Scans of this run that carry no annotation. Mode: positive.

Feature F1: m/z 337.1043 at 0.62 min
337.1006 100
335.2117 4
329.7242 3
319.1139 3
314.2047 3
291.0094 3
289.0119 3
271.1728 3
262.1237 3
242.1630 3
237.0196 4
227.1108 3
224.0459 3
206.9946 4
173.0945 3
140.0684 3
136.0690 3
84.0522 3

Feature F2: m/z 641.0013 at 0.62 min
641.0042 93
622.0214 34
621.8787 33
602.0214 100
517.9242 42
507.5295 38
499.9706 37
486.7056 49
476.6568 55
406.1458 33
355.9937 36
289.9959 36
271.9919 33
259.0797 36
214.9930 47
196.2295 37
138.0565 36
126.0551 61

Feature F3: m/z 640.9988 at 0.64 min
640.9910 55
604.0139 40
602.0295 100
580.9572 71
558.0945 46
503.5380 43
499.4255 38
466.3906 40
451.4830 57
438.0534 42
397.9327 38
322.1251 42
306.0349 38
301.0901 60
248.9237 49
237.0978 45
185.9507 40
165.9495 38

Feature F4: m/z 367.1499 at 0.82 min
367.1459 52
350.1673 10
350.1325 10
349.1375 100
345.1985 14
337.2002 10
329.1656 13
309.1973 11
242.0145 10
230.0964 13
229.0990 36
189.0793 13
188.0700 38
169.9364 11
161.9841 9
146.0627 10
132.0735 16
115.0739 9

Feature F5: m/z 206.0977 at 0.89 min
189.0735 19
188.0686 100
170.0601 5
159.0893 12
147.0650 3
146.0594 46
145.0852 3
144.0796 10
142.0699 4
132.0807 4
130.0671 4
118.0663 10
115.0523 2

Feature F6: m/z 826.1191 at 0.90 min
645.0121 5
644.0023 17
624.0363 3
623.0348 21
622.0276 100
621.9365 5
558.0097 3
539.9961 8
478.9915 3
415.9772 5
393.9792 3
353.0547 3
269.9359 3
205.0978 24
203.0481 5
189.0719 10
188.0697 25
146.0602 6

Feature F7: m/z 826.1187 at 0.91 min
644.0108 8
624.0356 3
623.0202 8
622.0274 100
621.9341 6
540.0052 9
477.9844 4
413.9735 4
393.9682 6
351.9597 3
289.9448 4
287.9515 3
206.1019 6
205.0954 33
204.0545 2
203.0525 4
188.0711 22
146.0602 6

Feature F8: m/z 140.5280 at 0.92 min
138.0269 100
137.0585 8
136.9545 9
131.9741 20
130.0247 8
129.9628 6
129.0223 15
128.0384 12
117.9675 10
97.9688 7
95.9725 5

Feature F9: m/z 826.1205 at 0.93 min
644.0043 2
624.0418 3
623.0321 11
622.9597 2
622.0279 100
558.0299 3
540.0070 6
478.9727 2
477.9919 6
476.9974 3
475.9836 4
290.9261 3
289.9405 2
245.9397 2
205.0951 22
203.0496 5
188.0706 19
146.0591 3

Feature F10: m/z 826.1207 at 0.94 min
644.0065 5
623.0300 11
622.0284 100
558.0128 3
540.0102 5
477.9866 3
206.1003 4
205.0950 32
188.0688 14
159.0933 3
146.0586 5

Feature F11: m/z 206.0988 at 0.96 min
206.0999 3
189.0728 12
188.0693 100
170.0601 3
159.0912 8
147.0628 3
146.0595 43
144.0798 13
143.0718 4
142.0642 3
132.0809 6
130.0653 3
118.0644 11
115.0563 2

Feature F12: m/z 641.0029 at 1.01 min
640.9948 93
602.0227 100
587.4321 30
576.4667 31
569.1979 35
562.0170 27
551.1064 44
549.9915 29
476.0514 43
438.5229 34
416.0791 40
373.0974 31
345.4278 42
341.2376 35
281.9422 28
224.9769 31
215.0800 42
167.1174 42

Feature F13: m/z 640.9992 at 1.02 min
641.0087 89
622.0157 48
602.0237 100
601.8845 21
599.9466 24
594.5319 21
543.9689 23
537.3660 22
507.0502 23
500.0008 23
424.1714 33
371.9721 22
348.0478 27
340.9804 23
304.9561 23
283.9871 28
245.9148 21
138.0571 22

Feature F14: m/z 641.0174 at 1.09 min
641.0097 100
617.9902 57
603.0229 65
602.0320 67
513.1570 72
446.9991 54
434.7115 76
406.4600 59
386.9467 52
382.6707 67
371.9814 54
270.9850 59
244.9290 52
243.9366 50
197.0878 50
193.0415 59
185.0895 59
181.9538 59

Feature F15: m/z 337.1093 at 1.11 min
334.1581 52
320.1957 50
314.9920 100
314.9582 40
308.1075 52
301.9212 77
296.0210 63
294.2523 50
271.1483 40
259.0859 65
248.0392 58
207.1005 46
188.0684 73
188.0526 40
181.0509 52
173.0924 73
157.0494 44
131.9747 50

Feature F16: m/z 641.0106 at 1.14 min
641.0017 100
637.9888 21
623.0324 20
619.9653 20
617.9701 15
602.0186 63
601.9673 21
564.2822 16
561.0468 16
547.4468 15
518.0008 16
498.2416 24
480.0975 17
445.1522 16
340.0277 17
305.9615 15
264.1263 16
167.9427 23

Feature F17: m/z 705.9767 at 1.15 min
664.7741 8
645.0251 17
644.0096 100
623.0350 7
622.0368 12
607.9243 8
602.0171 18
519.9481 7
499.2344 7
493.2085 9
493.0630 7
472.8874 10
455.0783 7
441.7419 7
430.9679 7
351.3155 8
336.9619 7
244.9891 7

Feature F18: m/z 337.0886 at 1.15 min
335.0381 72
319.2717 49
295.1744 60
282.2155 51
269.9350 60
249.0820 49
244.0661 53
233.1265 43
227.0737 62
205.0700 45
193.9109 53
186.0467 100
175.0560 45
169.1220 47
164.9678 62
158.9749 47
140.0700 45
130.0648 57

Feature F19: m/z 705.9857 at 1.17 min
678.7675 8
674.0251 10
665.9609 9
650.4154 7
645.0158 34
644.0083 100
602.0433 12
505.9096 7
487.8839 7
455.9930 7
432.3665 7
397.4702 10
392.1782 8
380.1295 9
267.9336 7
236.9814 9
199.9911 10
126.0525 9

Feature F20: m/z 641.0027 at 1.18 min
641.0031 100
622.0352 23
603.0159 23
602.0233 85
574.3047 20
526.0628 16
503.0883 16
480.5026 20
477.0854 15
462.0640 15
438.6889 15
431.4884 18
399.3076 18
366.8778 27
350.1993 21
331.9514 17
274.9417 27
215.9122 17

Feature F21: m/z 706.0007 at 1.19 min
646.0289 6
645.0071 10
644.0109 100
641.4874 8
618.4501 6
602.0343 8
601.9893 9
554.4885 6
554.4280 6
518.0095 6
486.9018 6
453.0328 7
397.1449 5
389.3896 11
348.6926 6
340.8948 6
314.9441 5
281.9724 8

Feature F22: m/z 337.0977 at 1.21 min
337.1021 100
332.9393 8
331.2217 12
308.9031 9
301.1324 7
291.0005 5
287.1040 6
285.0751 8
254.0765 8
231.0150 8
167.0192 6
163.0313 5
147.1129 6
146.0579 9
138.0842 8
120.0815 6
118.9208 11
118.0844 7

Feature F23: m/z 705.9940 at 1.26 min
649.2480 5
645.0189 10
644.0105 100
643.9343 5
602.0320 12
584.8739 7
562.0533 6
556.8817 7
549.7032 7
532.0211 8
478.0144 5
468.9786 5
464.3998 9
444.5214 8
367.9038 7
293.0279 6
287.0579 6
86.9090 6

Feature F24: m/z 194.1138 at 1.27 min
194.1162 100
189.0306 9
186.1095 5
185.0689 10
178.0090 5
170.9738 9
169.9103 5
167.0017 5
144.1017 6
140.9257 6
136.9307 7
135.0387 10
133.0864 6
132.0234 7
130.0772 9
120.0558 9
107.0711 9
84.9612 5

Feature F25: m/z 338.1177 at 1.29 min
338.1198 100
331.2053 16
330.9328 17
326.9065 22
325.0428 25
318.0772 20
317.0616 35
316.1256 33
315.8496 20
296.0418 24
292.9984 29
282.0467 32
280.9968 20
254.8990 25
229.0476 17
201.0813 17
186.9220 33
166.0114 26

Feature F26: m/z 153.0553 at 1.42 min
129.0238 7
108.0540 14
107.0495 100
107.0209 4

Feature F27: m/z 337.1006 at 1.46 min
337.1034 100
332.9984 5
301.0367 7
276.9825 5
275.1714 6
272.8535 6
266.9064 4
256.9962 4
253.0769 6
250.9187 5
247.0190 5
214.0911 10
206.1170 10
205.0351 5
203.0352 5
203.0076 6
192.0394 7
157.1115 8

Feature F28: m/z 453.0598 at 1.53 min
453.0602 53
411.0754 11
393.0854 11
384.2457 11
377.2054 11
368.1867 11
282.0267 100
279.8338 14
265.0224 11
264.0185 20
264.0009 17
256.0468 19
242.0324 11
238.0359 30
220.0265 29
210.0452 28
163.0562 12
140.0717 12

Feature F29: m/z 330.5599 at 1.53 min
310.0279 9
300.0373 22
284.0276 8
283.0233 10
282.0286 87
281.9586 9
264.0169 25
257.0452 10
254.0298 8
238.0380 25
224.1249 10
220.0283 15
208.0589 37
192.0331 15
190.0468 14
163.0578 15
162.0532 100
121.0027 10

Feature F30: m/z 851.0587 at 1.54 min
723.0827 9
644.0132 18
619.5261 13
578.0388 8
557.9772 10
555.9826 9
538.0884 8
527.4880 14
502.0493 9
486.9445 8
472.0279 9
456.0564 10
453.0674 11
439.0808 8
282.0015 8
231.0549 15
230.0400 100
230.0008 11

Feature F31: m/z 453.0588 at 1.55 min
453.0615 75
402.0225 10
300.0378 11
284.0384 12
283.0293 23
282.0259 100
264.0153 54
256.0477 11
246.0120 10
238.0304 11
228.0476 12
220.0257 25
210.0432 16
202.0179 14
175.0281 10
163.0592 12
162.0565 14
140.0736 12

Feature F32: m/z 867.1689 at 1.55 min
661.1107 18
660.1166 46
494.4998 10
475.0649 8
471.0705 44
455.0674 16
454.0676 18
453.0593 100
435.0385 8
300.0446 10
283.0266 9
282.0258 81
264.0135 18
256.0464 11
246.0044 18
238.0373 11
220.0285 8
202.0161 9

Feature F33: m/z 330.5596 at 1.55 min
300.0384 54
282.0274 85
266.8408 9
264.0257 11
257.0370 9
256.0525 9
254.0292 12
239.0008 9
238.0349 18
236.0409 10
220.0263 12
214.9553 10
210.0461 10
202.0180 19
190.0490 27
163.0593 9
162.0547 100
134.0610 15

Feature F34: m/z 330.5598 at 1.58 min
310.0256 17
300.0398 12
282.0244 86
264.0150 40
256.0486 30
254.0327 23
238.0357 17
228.0525 12
226.9278 10
220.0274 32
210.0435 18
208.0612 40
190.0491 26
190.0131 9
174.0185 12
162.0527 100
134.0594 13
84.0826 10

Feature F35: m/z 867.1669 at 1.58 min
661.1036 9
660.1182 26
631.6557 4
594.1185 4
557.5941 4
471.0655 34
455.0629 8
454.3192 5
454.0619 18
453.0626 100
436.0348 4
300.0382 4
283.0318 6
282.0262 51
264.0181 24
256.0489 4
238.0385 6
174.0112 4

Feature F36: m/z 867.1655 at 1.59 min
661.1243 16
661.0814 5
660.1118 40
583.0463 6
486.9742 5
472.0795 15
471.0699 32
471.0239 11
454.0633 23
453.0571 100
300.0398 6
283.0293 8
282.0268 70
264.0148 25
245.9993 5
238.0442 6
220.0270 7
192.0285 6

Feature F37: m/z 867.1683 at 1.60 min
698.0643 4
664.1125 8
662.1331 5
661.1116 15
660.1089 34
556.5889 4
553.4787 4
472.0728 17
471.0703 33
455.0722 6
454.0685 23
453.0606 100
282.0269 32
265.0212 4
264.0163 23
246.0111 14
238.0410 8
220.0254 6

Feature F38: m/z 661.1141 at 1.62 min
641.0132 7
622.0120 9
472.0727 16
471.0714 35
457.0751 6
454.0570 20
453.0587 100
401.2323 6
300.0404 7
284.0325 5
283.0284 7
282.0261 42
264.0182 17
220.0285 7
218.0070 6
192.0312 9
171.9928 5
162.0548 9

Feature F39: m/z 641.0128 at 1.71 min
641.0068 100
639.2736 35
623.0317 34
603.0363 51
602.0175 90
508.3200 34
505.5419 40
400.9324 37
319.0005 61
297.1062 35
287.9428 33
280.9736 40
252.1643 41
247.9344 38
209.0305 34
196.1028 33
195.1176 37
156.9987 52

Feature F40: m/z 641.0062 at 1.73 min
641.0042 100
639.3398 14
639.2899 12
602.0226 35
579.9448 26
567.0714 12
562.0054 19
540.0174 13
462.3125 13
439.9873 12
424.0967 13
422.4818 13
327.1228 16
304.8875 15
274.9189 15
206.9281 14
179.0110 12
155.1554 13

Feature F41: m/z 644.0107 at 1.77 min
644.0122 100
641.9914 4
641.5389 2
641.0009 16
637.9152 2
622.0202 2
610.3560 2
602.0336 5
537.9663 2
535.4184 2
513.4850 2
479.9990 2
467.3770 1
456.9615 3
386.0385 2
250.9398 2
223.1068 2
148.0029 2

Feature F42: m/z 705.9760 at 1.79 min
688.2128 8
671.2811 9
646.0059 9
645.0034 13
644.0115 100
643.9429 8
622.0382 8
602.0161 8
582.9442 10
582.0131 13
566.4694 8
550.2260 7
528.1470 9
517.2243 9
406.0400 10
352.8905 8
247.9311 11
146.9913 9

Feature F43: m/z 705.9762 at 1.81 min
705.9819 50
704.3475 7
703.9750 7
688.0427 8
645.0028 18
644.4755 8
644.0162 100
606.0211 10
603.0402 7
602.0032 7
582.0272 7
560.1377 9
520.0040 11
456.9497 8
407.6602 8
326.0406 8
313.0743 8
263.9314 8

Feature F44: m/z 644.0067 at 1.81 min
644.0118 100
642.0142 3
641.5093 4
641.2428 4
641.0098 12
614.9253 2
603.0314 3
602.0292 5
595.1302 2
518.8434 2
505.0729 2
489.9057 2
489.0352 2
469.0054 3
420.0050 2
321.2836 2
204.0820 3
90.9773 2

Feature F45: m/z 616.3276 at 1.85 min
558.0159 34
540.0078 100
477.9921 50
475.9930 44
457.9828 32
455.9865 51
413.9756 29
393.9690 48
351.9559 56
331.9519 57
309.9492 26
289.9442 55
287.9498 28
269.9352 33
267.9371 36
247.9304 33
245.9337 67
243.9405 35

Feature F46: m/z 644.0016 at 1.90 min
641.0101 100
640.8212 21
602.0164 38
601.9821 26
596.9809 22
581.9725 19
562.0115 49
535.0337 21
499.9998 18
441.0688 21
398.0571 19
372.7402 24
366.1469 21
328.3837 19
276.9866 21
255.0823 23
215.1342 22
85.0319 23

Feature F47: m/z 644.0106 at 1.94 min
644.0094 100
641.4949 4
641.3508 3
641.1117 4
640.9933 11
624.2827 4
624.0511 3
602.0356 5
494.5003 3
480.6588 3
450.4322 3
394.1919 3
388.9857 4
330.1965 3
235.0743 3
128.0168 3
120.0798 3
76.0550 4

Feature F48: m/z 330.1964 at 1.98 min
312.1989 10
301.7518 10
281.0880 10
274.1564 67
255.1510 14
225.1261 24
215.1379 11
211.1386 76
195.1121 19
187.1072 9
183.1477 53
182.0801 9
167.1161 16
156.0779 89
149.0593 9
126.0549 15
110.0720 31
86.0988 100

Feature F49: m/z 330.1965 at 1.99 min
330.1953 100
312.1879 21
274.1578 93
256.1462 8
255.1480 11
215.1366 14
212.1453 14
211.1404 67
195.1093 10
193.1442 10
183.1463 63
169.1272 14
156.0758 79
136.0625 8
126.0565 11
110.0749 15
98.0621 15
86.0992 62

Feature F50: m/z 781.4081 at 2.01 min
781.4078 100
554.2946 11
553.2959 17
533.2834 6
525.4111 6
525.2687 6
508.7928 7
482.4666 11
451.2038 6
367.1976 17
355.1979 40
346.8225 6
229.1203 13
199.1054 8
187.1063 42
181.0981 19
171.1096 9
169.0959 7

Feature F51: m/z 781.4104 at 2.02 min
781.4125 100
714.4903 5
668.2002 5
644.0214 6
622.0305 6
595.3198 9
553.2895 11
549.4881 7
542.5864 6
535.3044 6
501.1501 7
492.1511 5
367.1951 12
355.1951 20
199.1056 13
187.1077 23
181.0971 6
171.1129 8

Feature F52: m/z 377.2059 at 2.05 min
377.2021 15
355.1830 7
354.0045 9
322.6599 9
311.1928 7
290.1082 12
289.1049 26
278.8785 8
271.0955 10
215.1420 13
167.1145 7
151.0380 34
149.0379 8
133.9720 8
133.0630 12
131.0072 7
90.1129 10
89.1090 100

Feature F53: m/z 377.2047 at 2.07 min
377.2084 17
369.1889 7
361.0836 7
342.3988 6
337.0205 6
311.1815 7
289.1031 14
271.0959 12
251.1655 6
169.0240 6
154.0865 7
151.0379 21
149.0834 8
147.0414 5
136.0786 6
128.1057 8
125.1348 7
89.1093 100

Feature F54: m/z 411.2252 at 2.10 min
411.2195 24
393.7193 15
393.2158 100
390.9270 12
384.2100 11
371.8736 12
369.1961 12
352.1904 12
340.2099 11
309.1747 12
242.0646 12
213.1255 12
212.1329 25
181.0965 10
172.9996 11
156.0713 27
147.1134 13
86.1000 17

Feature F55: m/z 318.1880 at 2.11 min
318.1873 100
310.7593 5
266.0329 5
259.1129 11
241.1025 6
237.0349 5
212.1328 7
182.0972 5
169.0822 5
165.0776 6
165.0571 7
157.0856 16
150.0652 7
149.0630 5
143.1182 6
111.0860 11
110.0725 5
85.0290 17

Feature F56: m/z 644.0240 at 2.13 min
641.5057 38
641.2426 28
640.9968 100
617.2743 27
603.0278 38
602.0251 76
582.0263 38
579.2833 35
563.5877 38
562.0062 27
527.6593 34
478.7475 39
443.0055 38
440.3605 32
406.6704 33
356.1478 49
204.0871 26
186.0743 28

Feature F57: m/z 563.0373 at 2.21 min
560.3013 4
494.9968 4
479.1497 4
400.1148 4
363.0107 5
359.9776 5
344.9990 5
311.0247 11
308.1378 4
303.0159 4
295.0055 5
294.0156 14
293.0124 100
271.0275 17
269.1404 4
266.0338 4
217.9643 4
156.0111 7

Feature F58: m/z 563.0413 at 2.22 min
514.2335 2
475.0036 3
426.0690 2
420.1737 2
365.0034 3
344.9950 4
311.0225 12
297.1371 3
295.0058 8
294.0145 15
293.9676 2
293.0141 100
292.8685 3
271.0275 7
267.0318 2
156.0116 5
129.0968 3
126.1274 2

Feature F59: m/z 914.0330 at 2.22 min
743.1167 4
657.9856 7
644.0186 4
618.9118 4
600.7659 7
595.1957 5
586.7429 5
564.1266 5
558.3787 4
522.2029 5
517.0677 5
515.8701 6
295.0099 10
294.0117 15
293.0131 100
273.0195 5
271.0291 15
156.0128 7

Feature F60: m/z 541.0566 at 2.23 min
538.2510 5
475.7656 7
474.9533 7
407.1147 6
363.0088 5
323.8962 4
312.1663 4
293.0128 4
273.0166 10
272.0308 21
271.0286 100
269.1358 10
246.0529 4
186.0860 5
156.0103 60
127.0400 5
126.0928 5
116.0296 4

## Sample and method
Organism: Homo sapiens
Mass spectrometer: impact
Preparation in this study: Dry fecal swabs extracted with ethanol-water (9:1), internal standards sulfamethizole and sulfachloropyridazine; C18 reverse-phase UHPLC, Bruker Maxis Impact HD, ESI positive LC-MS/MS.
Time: day 12
Clinical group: healthy
Extract: ethanol-water (9:1)
Method: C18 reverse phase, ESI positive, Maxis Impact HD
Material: feces
Data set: Malawi Legume Study
Accession: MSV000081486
